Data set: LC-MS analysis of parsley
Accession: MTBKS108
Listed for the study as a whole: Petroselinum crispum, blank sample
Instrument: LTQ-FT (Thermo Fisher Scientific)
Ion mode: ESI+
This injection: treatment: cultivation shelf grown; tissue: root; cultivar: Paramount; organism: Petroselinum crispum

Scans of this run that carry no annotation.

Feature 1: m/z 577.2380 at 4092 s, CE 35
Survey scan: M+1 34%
560.326 31
559.373 100
558.438 11
542.324 38
541.292 19
531.306 18
524.307 11
514.400 22
513.320 10
496.362 14
448.250 29
430.287 24
429.471 8
412.258 12

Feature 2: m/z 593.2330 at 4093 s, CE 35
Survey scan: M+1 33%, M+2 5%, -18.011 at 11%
576.369 13
575.324 58
574.315 7
565.547 10
561.555 31
560.519 100
558.398 8
557.317 13
547.426 9
530.300 11
482.316 16
448.293 8
447.203 15
446.318 9

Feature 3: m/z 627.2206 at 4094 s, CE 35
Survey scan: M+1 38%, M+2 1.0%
610.408 6
609.362 22
608.502 9
593.369 27
592.251 9
581.361 29
567.378 6
564.306 9
553.307 5
536.432 10
461.127 47
460.516 13
443.267 100
323.079 4

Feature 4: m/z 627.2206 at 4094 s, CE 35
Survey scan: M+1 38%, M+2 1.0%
610.239 9
609.249 21
593.417 21
592.640 7
581.358 27
565.536 6
564.450 16
536.390 11
489.814 7
462.219 7
461.073 79
460.237 9
444.411 17
443.214 100

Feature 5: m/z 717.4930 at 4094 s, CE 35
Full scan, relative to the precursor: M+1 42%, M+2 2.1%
699.121 1
685.624 3
597.019 3
570.513 2
375.328 100
358.320 8
343.396 24
326.356 8
317.377 1
300.337 2
298.339 1
284.340 3
258.247 1

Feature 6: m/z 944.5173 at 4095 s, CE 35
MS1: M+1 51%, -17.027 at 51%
925.576 30
912.739 58
908.661 25
899.641 68
875.383 42
847.988 29
815.350 61
809.149 63
797.288 100
781.686 34
748.398 36
676.786 31
564.484 35
365.288 31

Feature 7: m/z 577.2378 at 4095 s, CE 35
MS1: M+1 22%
560.303 30
559.425 100
558.546 15
542.385 45
541.304 23
531.287 16
524.334 13
514.375 21
513.272 10
496.274 14
448.248 31
430.269 32
412.384 12
402.290 10

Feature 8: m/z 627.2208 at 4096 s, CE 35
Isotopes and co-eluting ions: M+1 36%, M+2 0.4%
609.430 9
608.687 4
594.340 3
593.379 13
592.259 2
581.445 9
567.393 2
563.553 3
536.379 3
489.054 18
488.372 40
461.116 54
460.464 6
443.250 100

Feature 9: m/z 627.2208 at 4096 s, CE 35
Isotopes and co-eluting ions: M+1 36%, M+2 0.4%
610.369 7
609.416 11
593.408 6
581.357 8
564.376 5
563.224 6
536.599 4
488.764 78
487.902 18
461.162 75
460.501 16
444.341 3
443.262 100
241.198 3

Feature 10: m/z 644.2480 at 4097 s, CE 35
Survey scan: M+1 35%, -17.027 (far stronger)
626.282 100
625.309 28
622.401 33
612.365 20
578.359 13
560.238 14
524.372 15
515.504 23
484.423 21
471.915 25
463.475 16
415.432 17
412.393 21
369.274 14

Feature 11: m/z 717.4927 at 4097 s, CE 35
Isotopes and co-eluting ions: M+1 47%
699.586 3
698.873 2
685.742 2
671.126 3
597.138 8
569.445 2
410.320 2
375.328 100
358.290 11
357.265 2
343.275 28
326.203 13
300.236 2
298.322 3

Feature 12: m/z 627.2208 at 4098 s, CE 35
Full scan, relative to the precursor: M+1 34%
609.425 8
608.771 6
593.302 4
581.308 6
567.065 2
564.287 3
563.206 3
536.421 2
506.787 2
488.761 58
487.694 6
461.087 58
460.432 5
443.269 100

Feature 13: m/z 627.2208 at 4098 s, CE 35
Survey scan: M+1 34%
611.531 3
610.474 5
609.304 14
593.422 4
592.460 3
581.400 8
564.390 3
488.677 84
487.694 14
461.184 65
460.537 19
444.301 5
443.261 100
245.081 4

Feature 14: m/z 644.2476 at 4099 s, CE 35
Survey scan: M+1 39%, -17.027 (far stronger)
627.600 32
626.686 65
625.753 100
621.985 23
603.507 30
598.370 28
582.489 42
579.469 25
578.716 26
569.635 22
541.663 21
515.462 21
478.894 19
395.194 20

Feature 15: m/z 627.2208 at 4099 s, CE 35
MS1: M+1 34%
611.240 22
610.340 21
591.143 9
585.336 5
582.174 7
565.310 6
489.835 74
488.986 44
488.191 12
462.136 66
461.206 44
445.354 10
444.356 100
443.271 31

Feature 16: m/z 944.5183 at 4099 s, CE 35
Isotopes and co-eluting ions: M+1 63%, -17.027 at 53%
926.494 58
925.826 100
868.633 22
812.977 38
797.564 32
747.358 28
740.202 32
722.586 28
694.586 23
685.611 25
630.959 34
599.139 34
582.526 36
574.460 21

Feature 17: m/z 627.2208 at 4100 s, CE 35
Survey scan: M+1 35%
609.357 2
608.251 1
594.464 2
593.411 3
581.372 4
563.619 2
536.325 2
488.830 52
487.951 15
461.221 55
460.479 14
443.273 100
341.040 2
245.141 2

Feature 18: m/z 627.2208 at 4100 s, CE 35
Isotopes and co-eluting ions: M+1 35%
610.480 6
609.398 5
593.300 3
592.512 2
581.465 5
563.410 3
488.672 84
487.593 11
461.174 71
460.408 12
444.329 3
443.211 100
367.233 3
365.291 2

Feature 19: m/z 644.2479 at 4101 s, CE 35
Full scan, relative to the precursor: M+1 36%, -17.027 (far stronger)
627.242 21
626.250 84
625.381 100
612.582 27
602.501 23
601.008 24
579.388 42
571.456 25
541.454 30
515.339 31
513.283 27
503.785 19
478.283 19
397.350 20

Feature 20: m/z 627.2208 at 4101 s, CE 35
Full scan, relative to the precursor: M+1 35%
620.168 6
611.344 16
610.383 22
607.325 5
594.271 8
564.391 5
489.753 85
488.816 60
462.109 97
461.055 41
445.357 5
444.319 100
443.325 53
245.910 5

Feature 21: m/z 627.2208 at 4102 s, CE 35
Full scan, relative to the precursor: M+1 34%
609.320 5
608.369 2
593.410 4
581.354 4
567.473 1
564.539 1
535.477 1
488.786 36
487.978 17
461.144 60
460.073 3
443.269 100
245.042 2
241.137 2

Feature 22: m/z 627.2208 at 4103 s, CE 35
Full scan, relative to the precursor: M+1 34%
611.430 2
610.378 3
609.364 6
593.402 2
581.298 3
564.214 2
488.752 81
487.746 7
486.875 3
462.069 1
461.096 81
460.396 14
443.278 100
245.113 2

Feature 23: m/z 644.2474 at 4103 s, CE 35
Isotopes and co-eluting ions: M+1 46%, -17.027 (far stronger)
634.649 31
626.415 85
625.407 100
612.362 29
611.505 35
607.602 64
597.275 28
561.228 43
554.413 41
522.709 33
511.023 43
510.207 30
505.958 27
498.181 38

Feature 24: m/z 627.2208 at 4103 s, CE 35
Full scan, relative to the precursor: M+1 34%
611.183 11
610.314 14
596.418 11
594.509 4
593.386 6
585.547 4
489.802 86
488.809 34
488.196 24
462.160 100
461.323 20
445.523 7
444.359 91
443.291 46

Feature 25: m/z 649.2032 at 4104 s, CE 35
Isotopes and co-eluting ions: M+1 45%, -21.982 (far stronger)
634.396 3
631.411 8
630.409 9
612.260 2
601.806 2
530.272 10
529.245 100
520.396 4
519.405 6
511.410 2
409.293 3
391.128 22
359.271 3
341.417 2

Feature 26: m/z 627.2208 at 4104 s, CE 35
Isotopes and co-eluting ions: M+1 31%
609.399 3
608.710 4
593.295 4
592.370 2
581.356 3
567.120 2
564.364 2
563.072 3
488.832 44
488.080 16
487.214 3
461.038 65
443.262 100
323.282 2

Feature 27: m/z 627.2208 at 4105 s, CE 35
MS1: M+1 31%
610.207 5
609.421 9
593.366 3
582.541 2
581.240 4
563.516 3
488.658 82
487.691 13
486.448 3
461.135 72
460.500 16
444.279 3
443.268 100
245.059 3

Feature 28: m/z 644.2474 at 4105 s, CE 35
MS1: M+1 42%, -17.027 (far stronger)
626.399 44
625.436 100
612.741 23
597.972 31
579.456 19
545.716 22
515.399 39
514.095 21
506.766 26
477.331 22
475.317 24
445.823 22
398.926 16
356.306 22

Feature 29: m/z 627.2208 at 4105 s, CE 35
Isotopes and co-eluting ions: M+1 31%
611.312 21
610.383 20
596.347 7
591.505 7
582.415 6
565.115 5
489.838 72
489.006 32
488.164 11
462.154 65
461.164 33
445.329 8
444.297 100
443.256 30

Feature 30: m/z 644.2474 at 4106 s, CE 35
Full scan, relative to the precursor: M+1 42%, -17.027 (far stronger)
636.230 15
627.382 100
626.511 43
617.268 15
613.555 19
609.504 29
608.323 12
599.687 14
572.470 14
521.963 13
516.470 16
515.368 16
460.975 14
283.270 14

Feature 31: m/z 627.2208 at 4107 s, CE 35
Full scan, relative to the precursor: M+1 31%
609.284 6
608.389 3
594.458 2
593.411 4
581.281 4
563.397 3
489.009 21
488.318 31
487.043 2
461.016 64
459.532 2
443.228 100
323.088 1
245.084 2

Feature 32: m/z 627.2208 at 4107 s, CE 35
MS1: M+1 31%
610.390 8
609.353 10
593.332 6
592.541 3
581.481 5
564.425 4
563.566 2
489.914 3
488.730 88
487.818 10
462.076 3
461.007 90
443.274 100
245.169 2

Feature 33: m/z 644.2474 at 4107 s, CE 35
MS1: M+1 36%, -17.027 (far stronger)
627.637 27
626.261 95
625.401 100
620.706 34
616.674 62
600.401 27
597.807 23
577.173 26
571.288 46
552.131 41
516.049 31
449.966 22
413.447 24
251.232 32

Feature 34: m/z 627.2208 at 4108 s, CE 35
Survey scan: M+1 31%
611.455 15
610.357 18
596.481 5
594.312 5
583.334 5
582.471 12
489.794 57
488.873 40
463.019 6
462.151 53
461.262 31
445.369 5
444.224 100
443.259 32

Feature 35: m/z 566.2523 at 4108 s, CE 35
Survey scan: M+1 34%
556.554 21
548.349 100
547.647 37
521.394 17
491.334 12
490.300 14
473.433 25
419.248 38
404.352 21
401.304 24
324.137 31
306.071 37
272.244 18
271.100 15

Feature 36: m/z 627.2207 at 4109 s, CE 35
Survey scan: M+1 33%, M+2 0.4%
609.550 5
608.841 5
593.326 4
592.468 3
581.339 6
567.201 3
564.234 3
536.516 3
489.334 4
488.693 36
487.990 15
461.212 53
460.499 15
443.242 100

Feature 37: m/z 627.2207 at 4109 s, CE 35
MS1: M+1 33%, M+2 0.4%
610.394 7
609.406 8
593.460 5
582.238 3
581.377 6
564.295 3
488.762 73
487.865 9
487.183 5
462.317 3
461.026 70
460.250 6
444.421 5
443.287 100

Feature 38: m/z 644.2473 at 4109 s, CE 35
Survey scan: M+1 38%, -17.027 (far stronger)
635.025 71
626.494 65
625.607 100
612.236 34
600.527 25
599.361 40
579.903 36
570.158 26
567.149 49
563.136 26
542.171 25
515.683 34
402.300 25
367.211 29

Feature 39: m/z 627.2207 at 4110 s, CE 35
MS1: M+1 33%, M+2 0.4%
611.443 21
610.333 17
596.507 13
594.591 12
583.385 11
582.383 11
489.886 70
489.266 44
488.361 34
462.124 88
460.942 30
445.246 19
444.316 100
443.238 54

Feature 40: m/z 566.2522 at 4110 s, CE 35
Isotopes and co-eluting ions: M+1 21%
556.641 15
548.429 100
547.587 29
522.495 14
521.359 21
490.250 15
473.354 17
419.260 38
404.360 19
401.367 25
324.120 27
316.267 14
306.116 39
273.254 14

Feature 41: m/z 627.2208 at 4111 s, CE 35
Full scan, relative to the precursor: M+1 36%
609.433 12
608.384 12
593.385 8
592.578 7
591.320 4
581.432 15
555.398 3
488.753 38
488.149 9
479.335 5
461.089 76
443.237 100
245.102 3
241.126 3

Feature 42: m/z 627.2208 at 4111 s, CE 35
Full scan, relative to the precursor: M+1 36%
610.364 5
609.367 8
593.372 12
581.457 13
564.278 6
563.385 4
553.391 4
488.692 81
487.712 10
462.167 8
461.135 64
460.484 18
444.401 10
443.259 100

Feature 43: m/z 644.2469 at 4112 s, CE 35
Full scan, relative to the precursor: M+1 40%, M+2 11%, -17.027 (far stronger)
634.492 44
627.362 27
626.431 100
625.367 57
613.840 21
612.517 22
611.303 21
584.849 20
541.735 20
539.666 19
523.096 24
515.181 22
497.547 22
405.790 71

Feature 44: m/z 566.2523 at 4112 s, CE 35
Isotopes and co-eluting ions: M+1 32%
556.678 13
548.370 100
547.611 36
522.331 12
521.332 26
491.378 13
473.423 12
419.307 36
404.303 19
401.298 23
324.054 22
316.379 12
306.143 39
271.035 16

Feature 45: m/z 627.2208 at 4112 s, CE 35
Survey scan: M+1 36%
611.554 27
610.593 64
593.487 18
592.419 16
585.478 16
582.361 29
489.730 99
488.854 31
487.969 17
462.227 87
461.018 53
445.279 19
444.328 100
443.289 68

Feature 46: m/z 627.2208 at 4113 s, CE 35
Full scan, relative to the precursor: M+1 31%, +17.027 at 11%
609.477 18
608.182 8
594.408 5
593.344 14
581.316 11
567.176 4
564.443 6
536.466 6
488.793 54
488.136 21
479.538 6
461.198 67
460.357 10
443.297 100

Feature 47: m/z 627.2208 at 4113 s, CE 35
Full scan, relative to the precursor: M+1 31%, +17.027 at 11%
610.201 12
609.214 21
596.344 7
594.389 7
593.388 15
581.415 18
489.659 12
488.902 54
488.157 46
462.354 8
461.752 6
461.007 83
444.215 18
443.242 100

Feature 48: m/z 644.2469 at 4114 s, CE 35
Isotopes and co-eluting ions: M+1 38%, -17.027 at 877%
626.421 57
625.589 100
615.584 24
613.490 29
610.474 23
599.473 42
597.113 30
583.681 42
580.013 43
577.627 27
566.430 32
561.589 31
407.080 27
401.391 27

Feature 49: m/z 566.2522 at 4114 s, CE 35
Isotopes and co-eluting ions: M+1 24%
548.382 100
547.383 37
522.447 17
521.429 46
491.223 13
490.308 16
473.410 14
419.387 31
404.328 22
401.278 20
324.190 23
306.108 34
272.168 14
271.133 12

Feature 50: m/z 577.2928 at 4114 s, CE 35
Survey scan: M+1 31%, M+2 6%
560.343 9
559.421 19
558.785 6
448.275 68
359.212 100
310.207 7
303.212 6
296.209 6
256.152 7
249.103 12
235.100 6
217.095 14
209.122 19
207.190 8

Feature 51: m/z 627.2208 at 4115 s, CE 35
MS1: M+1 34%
609.342 22
608.512 14
593.332 19
583.527 7
581.288 14
563.574 7
536.398 9
497.370 8
488.725 55
487.696 18
461.232 54
443.355 100
323.314 11
253.225 8

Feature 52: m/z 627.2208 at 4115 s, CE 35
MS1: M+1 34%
611.390 9
610.364 17
609.296 24
593.395 10
581.452 15
567.511 5
553.507 7
489.815 5
488.769 74
487.371 6
462.266 12
461.009 68
444.343 19
443.292 100

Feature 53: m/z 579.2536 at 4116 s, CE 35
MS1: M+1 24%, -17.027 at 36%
562.362 100
561.491 44
534.357 17
519.339 14
450.303 21
449.267 32
433.401 55
411.275 18
410.191 15
404.260 14
385.211 33
368.064 20
360.300 26
300.127 26

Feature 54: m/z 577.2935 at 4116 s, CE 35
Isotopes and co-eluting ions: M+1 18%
560.364 18
559.390 20
509.225 6
448.266 89
359.324 100
327.367 6
296.200 7
263.144 5
256.189 13
249.195 7
235.163 7
221.066 9
217.159 15
209.067 22

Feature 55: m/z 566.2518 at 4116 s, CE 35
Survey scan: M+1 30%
548.395 100
547.467 37
522.366 23
521.384 46
490.378 13
473.379 14
419.369 35
418.456 14
404.341 15
401.262 21
324.149 22
306.162 25
272.084 15
271.079 15

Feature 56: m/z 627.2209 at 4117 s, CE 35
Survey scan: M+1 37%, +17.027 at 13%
609.321 79
608.355 17
594.644 9
593.136 28
581.342 23
553.325 12
536.357 16
488.746 59
488.023 37
479.436 17
478.388 9
461.159 83
460.346 23
443.405 100

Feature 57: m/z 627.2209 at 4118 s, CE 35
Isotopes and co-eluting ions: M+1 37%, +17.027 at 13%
610.407 23
609.428 40
595.791 14
593.320 21
581.252 19
564.540 12
563.893 14
489.741 18
488.732 100
462.130 30
461.107 68
460.356 21
444.356 27
443.362 96

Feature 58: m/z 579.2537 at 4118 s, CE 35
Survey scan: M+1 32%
562.352 100
561.577 37
534.396 15
450.318 20
449.338 29
433.223 70
427.226 12
411.293 21
394.189 13
385.210 32
366.226 13
360.312 26
359.272 12
300.156 26

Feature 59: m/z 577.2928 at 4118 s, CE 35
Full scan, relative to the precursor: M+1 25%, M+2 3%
560.387 15
559.293 19
448.247 77
359.286 100
310.125 7
296.196 5
256.135 10
249.045 7
235.146 7
223.130 6
221.133 9
217.156 12
209.056 23
207.112 7

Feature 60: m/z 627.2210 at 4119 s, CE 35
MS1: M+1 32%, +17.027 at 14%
609.501 37
608.428 35
607.768 15
594.554 19
593.398 12
581.482 15
563.235 11
536.425 11
488.723 51
488.114 34
479.463 25
461.230 68
460.527 27
443.281 100

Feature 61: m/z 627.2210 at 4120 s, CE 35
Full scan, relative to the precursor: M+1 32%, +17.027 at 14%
610.520 38
609.489 72
593.374 19
581.320 17
564.305 16
511.521 14
498.264 13
488.779 91
488.074 14
462.165 14
461.049 100
444.304 23
443.262 90
323.242 12

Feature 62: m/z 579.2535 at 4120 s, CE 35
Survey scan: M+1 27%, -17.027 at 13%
562.445 100
561.498 48
534.338 18
450.299 21
449.310 17
433.304 73
427.276 13
411.203 22
410.260 10
404.305 12
385.306 29
368.206 13
360.283 15
300.068 27

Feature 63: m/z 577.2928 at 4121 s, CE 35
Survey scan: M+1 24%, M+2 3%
560.416 15
559.385 18
448.406 69
447.761 14
359.261 100
296.112 6
256.102 14
249.158 10
235.128 9
223.176 6
216.990 13
209.106 23
207.121 8
168.984 7

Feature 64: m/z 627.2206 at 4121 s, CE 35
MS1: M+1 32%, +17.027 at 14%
609.514 52
608.351 30
599.459 17
598.423 15
567.373 20
536.394 14
506.006 20
497.608 17
488.708 41
479.345 30
461.269 40
460.655 31
443.374 100
341.254 13

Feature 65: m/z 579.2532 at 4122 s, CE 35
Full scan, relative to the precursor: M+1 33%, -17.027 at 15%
562.362 100
561.527 38
450.310 18
449.290 14
433.353 61
427.239 11
411.196 20
410.263 11
404.379 13
394.197 11
385.202 30
368.294 11
360.311 17
300.087 24

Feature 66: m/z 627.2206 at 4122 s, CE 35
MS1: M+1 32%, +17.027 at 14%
611.350 22
610.285 62
609.324 47
582.390 39
581.448 25
569.494 25
498.677 30
488.446 87
486.913 28
462.229 27
461.338 31
460.737 68
444.385 29
443.386 100

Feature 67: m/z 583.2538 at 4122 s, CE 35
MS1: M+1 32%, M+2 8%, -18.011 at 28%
566.386 5
565.402 23
564.306 6
555.406 2
539.468 5
538.538 3
523.387 3
510.293 3
299.312 10
297.166 100
269.201 6
253.171 2
237.134 2
209.146 4

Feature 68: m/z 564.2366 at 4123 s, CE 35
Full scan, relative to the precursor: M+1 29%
547.289 3
546.324 79
528.298 4
520.340 100
502.378 5
489.336 31
471.309 3
461.359 8
445.301 8
443.264 4
435.407 6
418.289 4
417.309 50
386.305 5

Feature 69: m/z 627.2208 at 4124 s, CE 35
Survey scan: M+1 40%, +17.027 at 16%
609.344 72
608.676 24
607.810 27
599.349 14
598.558 24
595.271 17
564.536 14
562.456 16
488.770 38
487.870 16
479.574 17
461.294 68
443.201 100
368.341 17

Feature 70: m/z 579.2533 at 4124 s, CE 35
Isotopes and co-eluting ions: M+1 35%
562.349 100
561.524 37
534.397 13
519.363 13
450.338 26
449.188 16
433.391 67
427.181 17
411.289 22
385.297 33
368.163 19
360.380 15
300.060 24
234.018 14

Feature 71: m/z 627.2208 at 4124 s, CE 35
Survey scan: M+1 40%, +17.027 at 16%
611.158 25
610.282 97
609.328 100
600.245 22
599.413 23
595.277 24
583.795 31
581.530 39
569.503 23
564.271 23
480.544 39
461.113 84
444.368 30
443.286 57

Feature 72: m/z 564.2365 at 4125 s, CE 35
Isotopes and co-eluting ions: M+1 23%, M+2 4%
547.224 3
546.353 75
528.327 4
520.347 100
502.378 6
489.443 35
488.678 5
461.274 9
445.364 8
443.287 4
435.401 8
418.373 3
417.292 56
386.350 4

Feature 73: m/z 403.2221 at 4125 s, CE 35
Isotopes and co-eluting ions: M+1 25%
386.359 100
385.310 40
375.306 33
368.383 22
367.445 7
358.281 10
357.309 13
340.300 9
274.250 34
257.277 5
234.172 8
225.094 18
211.147 33
130.093 6

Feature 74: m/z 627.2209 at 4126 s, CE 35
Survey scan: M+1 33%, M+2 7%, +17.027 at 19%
617.989 44
609.400 95
608.298 37
593.824 23
589.361 18
581.537 20
562.327 31
506.044 21
488.805 67
487.564 21
479.475 41
461.278 100
443.324 67
332.185 42

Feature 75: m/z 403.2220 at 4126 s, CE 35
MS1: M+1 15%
386.297 100
385.256 38
375.295 31
368.256 24
367.251 4
358.374 9
357.304 10
340.185 11
273.745 6
257.213 5
234.066 8
225.190 16
211.061 27
130.083 5

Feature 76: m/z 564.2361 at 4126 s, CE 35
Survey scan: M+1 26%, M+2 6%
546.354 91
528.427 3
520.380 100
502.348 5
489.273 47
461.230 9
445.395 6
443.318 5
435.320 7
423.394 3
418.283 4
417.291 58
386.211 7
276.344 3

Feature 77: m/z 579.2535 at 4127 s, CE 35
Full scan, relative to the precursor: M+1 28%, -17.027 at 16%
562.457 100
561.595 40
560.799 12
534.411 15
519.246 15
450.299 17
433.214 68
411.213 22
410.281 12
404.439 11
385.207 35
368.180 16
300.074 24
234.079 14

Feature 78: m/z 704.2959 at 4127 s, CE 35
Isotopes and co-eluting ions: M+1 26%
686.303 100
667.983 6
599.174 4
519.489 49
518.757 4
501.459 59
460.244 4
412.288 31
375.404 7
362.394 5
325.195 16
318.379 6
261.174 3
227.187 18

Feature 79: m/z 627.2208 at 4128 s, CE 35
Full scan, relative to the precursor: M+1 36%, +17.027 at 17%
610.385 25
609.471 100
608.437 99
599.359 30
581.270 48
567.211 32
553.222 25
497.249 63
488.774 27
488.075 30
479.396 48
461.047 49
454.446 21
443.273 40

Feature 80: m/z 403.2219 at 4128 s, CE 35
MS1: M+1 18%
386.289 100
385.317 37
375.297 29
368.326 21
358.267 7
357.317 8
340.289 8
274.222 32
234.203 8
225.211 18
211.049 30
209.146 5
196.098 4
130.014 6

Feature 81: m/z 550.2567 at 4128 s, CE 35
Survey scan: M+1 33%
532.410 10
531.362 4
475.296 16
421.114 19
403.341 98
372.402 2
318.238 4
308.201 9
277.159 100
274.149 39
259.152 2
232.985 2
199.130 5
178.963 3

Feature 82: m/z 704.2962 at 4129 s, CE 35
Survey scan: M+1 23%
686.299 100
685.690 22
601.670 5
599.241 9
544.478 5
519.451 64
501.424 56
460.259 4
412.306 37
362.310 11
359.134 3
325.226 16
318.331 8
227.203 20

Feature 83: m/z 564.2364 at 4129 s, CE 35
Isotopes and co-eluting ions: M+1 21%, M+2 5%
547.365 3
546.344 92
528.321 4
520.366 100
502.444 7
500.012 4
489.336 45
461.231 9
445.271 8
443.272 5
435.370 8
418.399 5
417.287 65
386.351 5

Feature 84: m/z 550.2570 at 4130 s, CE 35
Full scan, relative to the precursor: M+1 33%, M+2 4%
532.397 7
531.705 3
475.368 15
421.135 19
403.344 75
318.346 3
308.136 5
277.167 100
274.109 34
259.171 2
243.179 3
199.096 5
179.017 2
169.173 2

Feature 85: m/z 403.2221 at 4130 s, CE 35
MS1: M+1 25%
386.266 100
385.289 40
375.258 36
368.329 22
367.360 5
358.245 11
357.318 14
340.318 10
274.194 30
257.182 4
234.163 11
225.056 23
211.100 28
130.016 6

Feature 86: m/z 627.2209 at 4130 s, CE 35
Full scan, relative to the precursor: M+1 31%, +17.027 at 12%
609.526 59
608.594 100
585.987 22
582.283 31
506.514 21
497.048 20
488.810 22
475.817 30
461.279 42
443.099 90
432.442 19
428.102 19
367.362 27
332.211 41

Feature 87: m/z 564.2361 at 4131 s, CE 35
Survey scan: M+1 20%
546.394 100
545.698 12
528.371 8
520.365 86
519.761 8
502.376 6
499.941 6
489.295 50
461.367 13
445.419 7
443.291 8
435.366 11
417.288 74
386.372 6

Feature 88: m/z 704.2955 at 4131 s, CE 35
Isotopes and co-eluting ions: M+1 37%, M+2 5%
686.266 100
668.245 3
601.432 5
599.277 8
519.396 37
501.404 42
412.304 21
362.353 10
361.397 13
343.345 4
329.243 2
325.243 14
318.255 6
227.168 15

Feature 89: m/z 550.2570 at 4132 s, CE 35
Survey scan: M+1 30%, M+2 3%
532.309 8
475.373 13
421.080 22
403.345 63
372.300 2
318.059 2
308.140 6
277.258 100
274.083 40
243.152 3
233.067 2
199.042 5
179.030 2
169.105 2

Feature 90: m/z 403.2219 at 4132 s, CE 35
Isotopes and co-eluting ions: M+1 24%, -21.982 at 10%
386.277 100
385.276 40
375.253 33
368.302 17
367.397 5
358.317 9
357.280 11
340.324 10
274.244 25
234.176 7
225.113 16
211.049 30
196.123 4
129.959 5

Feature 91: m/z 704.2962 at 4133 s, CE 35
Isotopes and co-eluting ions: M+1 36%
686.210 100
667.998 4
601.567 7
599.318 14
519.385 54
501.509 46
460.436 3
412.303 33
362.345 14
361.309 31
343.314 10
325.251 10
318.286 6
227.132 12
